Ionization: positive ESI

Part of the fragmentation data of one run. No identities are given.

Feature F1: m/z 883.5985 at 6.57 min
[883.598,100]; [879.639,4]; [881.603,3]; [881.639,3]; [880.612,2];
[879.531,1]; [173.126,1]; [880.554,1]; [85.098,1]; [427.356,1];
[141.172,1]; [427.251,1]; [135.078,1]; [585.360,1]; [879.480,1];
[133.086,1]; [486.288,1]; [485.786,1]

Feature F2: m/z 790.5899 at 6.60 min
[790.589,100]; [89.058,12]; [184.074,11]; [85.100,6]; [133.093,6];
[177.112,6]; [333.234,4]; [773.567,3]; [557.358,3]; [787.500,3];
[499.283,3]; [787.605,3]; [787.659,3]; [265.163,3]; [141.159,3];
[787.447,3]; [788.454,3]; [199.209,3]; [788.613,3]; [117.093,3];
[517.321,2]; [87.043,2]; [729.527,2]; [257.246,2]; [615.410,2];
[787.957,2]; [788.542,2]; [455.251,2]

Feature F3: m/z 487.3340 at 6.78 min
[469.330,100]; [485.328,40]; [470.335,28]; [423.324,16]; [439.318,10];
[471.339,7]; [121.098,6]; [441.335,5]; [424.328,5]; [427.319,5];
[416.195,4]; [381.313,3]; [173.131,3]

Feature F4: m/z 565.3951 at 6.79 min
[117.089,100]; [186.123,88]; [215.144,58]; [563.384,50]; [562.372,43];
[157.103,40]; [81.028,38]; [179.117,37]; [99.079,36]; [233.172,31];
[237.156,26]; [161.118,24]; [562.880,19]; [291.211,19]; [175.136,18];
[547.350,16]; [244.161,15]; [87.079,14]; [208.136,13]; [295.201,13];
[173.117,13]; [266.184,13]; [108.083,13]; [487.324,12]; [299.181,12];
[324.219,11]; [562.562,11]; [407.292,11]

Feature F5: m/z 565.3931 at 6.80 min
[117.088,100]; [563.351,39]; [215.145,38]; [186.123,33]; [157.105,31];
[233.183,31]; [99.080,30]; [491.323,28]; [179.113,26]; [282.280,24];
[208.139,24]; [389.250,21]; [81.028,21]; [562.383,19]; [175.127,18];
[231.109,18]; [545.368,18]; [563.270,17]; [433.277,16]; [185.116,15];
[281.139,15]; [331.203,15]; [107.085,13]; [354.242,13]; [259.103,13];
[188.097,12]; [338.169,12]; [542.806,12]

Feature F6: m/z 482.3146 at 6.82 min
[482.312,100]; [479.316,18]; [479.805,12]; [141.166,8]; [480.315,8];
[89.057,4]; [133.084,4]; [423.329,3]; [117.091,3]; [166.090,3];
[463.315,3]; [85.063,3]; [217.160,3]; [355.301,3]; [257.241,3];
[179.004,3]; [156.987,2]; [162.095,2]; [175.153,2]; [277.099,2];
[425.292,2]; [207.053,2]; [445.387,2]; [249.043,2]; [426.308,2];
[431.251,2]; [177.124,2]; [232.144,2]

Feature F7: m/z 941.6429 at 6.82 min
[941.640,100]; [937.689,5]; [939.630,2]; [938.626,2]; [938.693,2];
[938.555,2]; [465.349,2]; [355.286,2]; [471.345,1]; [199.205,1];
[227.126,1]; [467.310,1]; [443.345,1]; [417.354,1]; [447.314,1];
[133.085,1]; [939.542,1]; [940.090,1]; [674.612,1]; [473.355,1];
[497.281,1]; [497.336,1]; [606.344,1]; [939.692,1]; [397.336,1];
[427.321,1]; [497.209,1]; [527.201,1]

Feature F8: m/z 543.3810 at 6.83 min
[117.090,100]; [175.133,51]; [186.123,51]; [157.103,42]; [447.298,33];
[215.144,29]; [81.030,23]; [233.176,20]; [541.401,20]; [505.331,19];
[204.158,15]; [291.218,15]; [99.080,14]; [389.248,14]; [429.280,11];
[331.213,10]; [525.375,10]; [227.133,10]; [101.094,9]; [532.334,9];
[108.088,9]; [176.135,8]; [337.277,8]; [206.140,7]; [215.175,7];
[313.199,7]; [507.340,7]; [244.165,7]

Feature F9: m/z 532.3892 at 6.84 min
[117.090,100]; [175.133,63]; [137.106,53]; [108.086,46]; [166.129,34];
[233.175,34]; [146.114,25]; [99.081,23]; [204.152,15]; [115.072,10];
[530.353,7]; [157.120,7]; [262.704,7]; [291.222,7]; [262.194,6];
[367.260,6]; [231.161,6]; [118.094,6]; [176.133,6]; [260.139,6];
[529.391,5]; [233.127,5]; [349.258,5]; [495.347,5]; [101.099,5];
[251.179,5]; [100.082,4]; [79.064,4]

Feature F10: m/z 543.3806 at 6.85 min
[186.123,100]; [117.091,89]; [215.145,54]; [175.135,47]; [157.103,47];
[233.174,29]; [244.166,28]; [81.029,24]; [447.296,23]; [389.245,20];
[505.336,18]; [87.041,17]; [331.208,17]; [429.282,16]; [291.216,16];
[543.384,14]; [313.198,12]; [448.298,12]; [541.387,11]; [118.094,10];
[262.195,9]; [541.431,9]; [487.321,8]; [245.134,8]; [385.311,7];
[99.079,7]; [166.126,6]; [525.380,6]

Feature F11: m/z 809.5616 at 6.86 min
[809.562,100]; [184.073,2]; [805.609,1]; [806.611,1]; [807.613,1];
[807.465,1]

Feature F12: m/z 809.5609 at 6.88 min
[809.562,100]; [184.074,3]; [805.604,2]; [806.630,2]; [807.609,1];
[805.489,1]
